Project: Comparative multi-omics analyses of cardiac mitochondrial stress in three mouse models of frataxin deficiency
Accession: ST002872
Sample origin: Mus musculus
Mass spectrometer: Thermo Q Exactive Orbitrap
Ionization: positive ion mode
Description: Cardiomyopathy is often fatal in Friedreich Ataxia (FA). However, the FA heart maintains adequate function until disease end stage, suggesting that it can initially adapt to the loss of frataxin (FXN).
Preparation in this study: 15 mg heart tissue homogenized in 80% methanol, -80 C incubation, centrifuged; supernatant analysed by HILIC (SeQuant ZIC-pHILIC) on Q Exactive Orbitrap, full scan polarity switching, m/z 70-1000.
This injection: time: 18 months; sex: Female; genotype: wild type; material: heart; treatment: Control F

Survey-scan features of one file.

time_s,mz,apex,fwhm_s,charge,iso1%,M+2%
288,305.151,1.3e5,13,-,-,-
288,134.090,4.8e4,14,-,-,-
288,276.050,3.9e4,14,-,-,-
288,172.119,3.5e4,49,-,-,-
290,346.222,1.0e5,22,-,-,-
290,148.060,3.9e4,26,-,-,-
290,140.071,3.5e4,21,-,-,-
291,266.139,3.2e5,19,-,-,-
291,248.170,2.0e5,137,-,-,-
291,164.092,1.5e5,19,-,-,-
291,118.123,1.0e5,26,-,-,-
291,186.128,8.1e4,32,-,-,-
291,199.144,5.2e4,29,-,-,-
293,178.107,7.8e4,25,-,-,-
294,252.064,3.7e5,28,-,-,-
294,197.092,3.7e4,56,-,-,-
295,273.074,8.9e4,23,-,-,-
295,155.070,7.3e4,18,-,-,-
295,267.142,4.8e4,20,-,-,-
296,280.175,4.5e5,15,1,12,-
296,174.128,3.7e5,30,1,16,-
296,173.081,3.3e5,29,1,12,-
296,290.196,1.6e5,25,1,19,-
296,298.155,9.3e4,21,-,-,-
296,212.139,4.8e4,24,-,-,-
296,293.170,4.4e4,16,-,-,-
296,240.232,3.6e4,147,-,-,-
296,219.196,3.5e4,19,-,-,-
298,266.153,2.8e5,18,-,-,-
298,297.154,8.9e4,19,-,-,-
298,208.087,8.2e4,15,-,-,-
298,495.134,4.7e4,18,-,-,-
298,248.164,4.1e4,66,-,-,-
298,145.134,3.7e4,166,-,-,-
299,209.100,1.8e5,18,-,-,-
299,245.113,1.6e5,16,-,-,-
299,187.108,1.1e5,25,-,-,-
299,328.100,6.9e4,15,-,-,-
299,128.018,6.6e4,18,-,-,-
299,364.077,5.8e4,13,-,-,-
299,272.112,5.5e4,18,-,-,-
299,83.063,4.8e4,134,-,-,-
300,437.175,4.3e5,15,1,19,10
300,167.049,3.5e5,18,-,-,-
300,246.056,2.8e5,20,1,9,-
300,253.158,2.7e5,18,1,18,-
300,314.181,2.6e5,20,1,12,-
300,644.268,1.6e5,13,1,31,-
300,329.174,8.3e4,19,-,-,-
300,194.154,8.1e4,26,-,-,-
300,622.286,8.1e4,11,-,-,-
300,315.060,7.0e4,29,-,-,-
300,262.084,4.4e4,16,-,-,-
301,150.128,1.4e5,25,-,-,-
301,459.157,9.1e4,15,-,-,-
301,268.038,8.5e4,25,-,-,-
301,83.085,7.9e4,16,-,-,-
301,666.249,5.0e4,13,-,-,-
301,851.360,4.8e4,9,-,-,-
301,288.041,4.7e4,28,-,-,-
301,331.117,4.5e4,10,-,-,-
301,267.157,4.2e4,20,-,-,-
301,419.188,3.8e4,14,-,-,-
301,182.009,3.8e4,129,-,-,-
303,271.108,4.4e5,20,-,-,-
303,220.137,1.2e5,19,-,-,-
303,347.095,8.9e4,15,-,-,-
303,208.084,5.7e4,13,-,-,-
303,369.076,4.4e4,13,-,-,-
303,537.166,4.2e4,26,-,-,-
303,253.067,3.9e4,24,-,-,-
303,522.152,3.8e4,15,-,-,-
304,293.090,1.6e5,25,-,-,-
304,319.136,1.1e5,21,-,-,-
304,342.212,7.3e4,23,-,-,-
304,208.075,6.8e4,25,-,-,-
304,249.127,5.6e4,16,-,-,-
304,250.165,3.5e4,80,-,-,-
305,166.107,9.7e4,10,-,-,-
305,166.052,6.4e4,14,-,-,-
305,612.182,3.7e4,12,-,-,-
306,151.116,4.2e5,12,-,-,-
306,85.028,1.0e5,9,-,-,-
306,192.087,6.7e4,14,-,-,-
306,183.062,4.1e4,34,-,-,-
308,172.094,2.7e5,10,-,-,-
308,208.092,1.0e5,4,-,-,-
308,123.092,8.3e4,10,-,-,-
308,154.061,4.3e4,40,-,-,-
308,71.049,4.1e4,7,-,-,-
309,238.180,1.6e5,54,-,-,-
309,687.202,4.5e4,136,-,-,-
309,115.050,4.4e4,11,-,-,-
309,326.254,4.2e4,9,-,-,-
309,220.170,3.6e4,20,-,-,-
310,232.164,4.4e5,18,-,-,-
310,172.112,6.8e4,12,-,-,-
310,337.041,5.3e4,28,-,-,-
310,83.063,4.9e4,11,-,-,-
310,198.168,4.7e4,39,-,-,-
310,216.138,4.1e4,22,-,-,-
310,133.105,4.0e4,29,-,-,-
311,232.170,2.4e5,21,1,21,-
311,208.118,1.5e5,17,-,-,-
311,255.139,8.1e4,10,-,-,-
311,140.070,5.3e4,10,-,-,-
311,218.154,4.4e4,10,-,-,-
313,85.028,1.5e5,9,-,-,-
313,190.050,6.4e4,12,-,-,-
313,71.049,5.3e4,12,-,-,-
313,247.226,4.0e4,43,-,-,-
314,148.993,1.1e5,29,-,-,-
314,427.005,9.2e4,27,-,-,-
314,399.986,7.7e4,6,-,-,-
314,463.301,4.0e4,9,-,-,-
315,82.053,4.9e5,200,-,-,-
315,107.967,1.6e5,31,-,-,-
315,80.948,7.6e4,11,-,-,-
315,557.184,6.9e4,6,-,-,-
315,405.036,5.4e4,22,-,-,-
315,222.148,5.1e4,7,-,-,-
315,194.085,5.0e4,8,-,-,-
315,73.027,3.8e4,17,-,-,-
316,140.002,1.8e5,41,-,-,-
316,146.117,1.5e5,7,-,-,-
316,218.186,8.1e4,6,-,-,-
316,84.057,7.2e4,70,-,-,-
316,252.180,6.0e4,33,-,-,-
316,210.076,5.3e4,5,-,-,-
316,426.027,4.9e4,4,-,-,-
317,137.059,2.8e5,10,-,-,-
317,268.076,2.3e5,16,-,-,-
317,232.139,2.0e5,16,-,-,-
317,268.136,1.4e5,10,-,-,-
317,136.056,1.1e5,13,-,-,-
317,164.107,5.7e4,11,-,-,-
317,152.100,5.2e4,14,-,-,-
317,181.097,5.1e4,174,-,-,-
319,175.119,1.4e5,28,-,-,-
319,190.107,9.0e4,15,-,-,-
319,136.055,7.5e4,10,-,-,-
319,210.170,6.9e4,7,-,-,-
319,213.098,6.5e4,10,-,-,-
320,122.547,1.2e5,8,-,-,-
320,136.021,1.1e5,5,-,-,-
320,85.028,9.9e4,6,-,-,-
320,331.112,8.6e4,13,-,-,-
320,611.185,6.5e4,192,-,-,-
320,125.090,5.4e4,11,-,-,-
321,119.035,1.4e5,12,-,-,-
321,557.169,9.2e4,10,1,32,-
321,73.028,8.2e4,13,-,-,-
321,191.164,7.0e4,10,-,-,-
322,633.169,3.6e5,16,1,29,-
322,609.124,3.0e5,17,1,24,36
322,410.073,2.3e5,24,-,-,-
322,636.143,2.1e5,16,1,31,-
322,573.148,1.9e5,13,1,25,-
322,309.131,1.2e5,16,-,-,-
322,372.076,9.5e4,24,-,-,-
322,330.202,7.9e4,12,-,-,-
322,411.992,6.4e4,11,-,-,-
322,617.190,6.0e4,14,-,-,-
322,182.009,5.5e4,6,-,-,-
322,108.068,5.2e4,14,-,-,-
323,407.098,3.9e5,25,1,16,-
323,350.094,3.3e5,25,1,24,18
323,366.072,2.8e5,21,-,-,-
323,229.155,1.4e5,41,-,-,-
323,454.023,6.3e4,16,-,-,-
323,302.195,4.9e4,16,-,-,-
325,479.192,3.2e5,19,1,27,-
325,177.088,3.1e5,22,-,-,-
325,136.056,1.6e5,22,-,-,-
325,119.035,1.5e5,13,-,-,-
325,250.051,8.9e4,18,-,-,-
325,202.048,7.0e4,16,-,-,-
325,559.159,5.4e4,16,-,-,-
325,157.108,4.8e4,31,-,-,-
326,160.062,1.9e5,27,-,-,-
326,178.072,1.1e5,17,-,-,-
326,134.117,1.0e5,12,-,-,-
326,178.107,8.8e4,17,-,-,-
326,323.121,8.3e4,13,-,-,-
326,209.149,7.1e4,7,-,-,-
326,214.144,6.8e4,17,-,-,-
326,128.082,5.9e4,7,-,-,-
326,275.103,4.6e4,12,-,-,-
327,146.165,4.0e5,32,-,-,-
327,215.223,2.5e5,38,-,-,-
327,180.102,2.4e5,18,-,-,-
327,182.190,6.0e4,39,-,-,-
327,367.076,4.4e4,11,-,-,-
327,140.070,3.7e4,16,-,-,-
328,301.137,1.1e5,16,-,-,-
328,280.090,9.5e4,11,-,-,-
328,160.097,9.0e4,28,-,-,-
328,231.142,8.0e4,11,-,-,-
328,141.113,7.5e4,15,-,-,-
328,157.097,5.2e4,7,-,-,-
